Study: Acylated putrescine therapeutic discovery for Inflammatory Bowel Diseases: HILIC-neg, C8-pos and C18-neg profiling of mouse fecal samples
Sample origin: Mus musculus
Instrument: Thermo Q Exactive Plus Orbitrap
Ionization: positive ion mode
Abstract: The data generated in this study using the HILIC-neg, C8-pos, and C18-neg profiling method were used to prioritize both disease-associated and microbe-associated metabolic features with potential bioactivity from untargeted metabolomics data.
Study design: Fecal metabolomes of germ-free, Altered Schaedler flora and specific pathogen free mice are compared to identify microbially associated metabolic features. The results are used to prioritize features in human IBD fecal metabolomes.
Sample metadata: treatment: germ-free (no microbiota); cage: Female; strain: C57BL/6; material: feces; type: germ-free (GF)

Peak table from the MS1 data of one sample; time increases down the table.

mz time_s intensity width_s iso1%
583.477 406 2.9e5 4 -
742.202 406 3.5e5 7 -
727.861 406 3.3e5 6 -
605.452 406 5.0e5 7 61
643.798 406 3.5e5 8 114
876.645 406 3.0e5 8 59
582.474 407 7.2e5 4 -
727.192 407 3.8e5 8 -
899.160 407 2.8e5 6 62
590.776 407 5.4e5 8 -
605.116 407 5.3e5 8 29
712.517 407 4.4e5 7 -
624.445 408 6.3e5 4 44
629.123 408 3.8e5 8 44
550.153 408 3.0e5 4 -
591.110 408 2.6e5 7 -
590.442 408 5.6e5 7 -
712.851 408 5.4e5 5 -
727.527 408 4.8e5 7 -
855.133 408 3.9e5 8 22
575.766 409 5.0e5 9 89
877.146 409 2.9e5 8 -
630.703 409 2.4e5 3 -
528.391 409 2.3e5 3 -
629.458 409 3.9e5 7 -
713.186 409 3.4e5 6 -
539.147 409 2.5e5 7 -
528.140 409 2.4e5 5 -
936.764 409 7.8e5 6 68
661.399 409 5.8e5 5 42
729.387 409 3.5e5 5 47
576.435 409 2.9e5 4 -
833.622 409 2.8e5 8 -
549.411 409 2.4e5 5 -
957.739 409 2.4e5 5 75
653.454 409 1.3e6 5 51
567.421 409 9.8e5 4 -
433.332 409 7.7e5 9 -
424.334 409 7.5e5 4 -
608.489 409 6.9e5 5 38
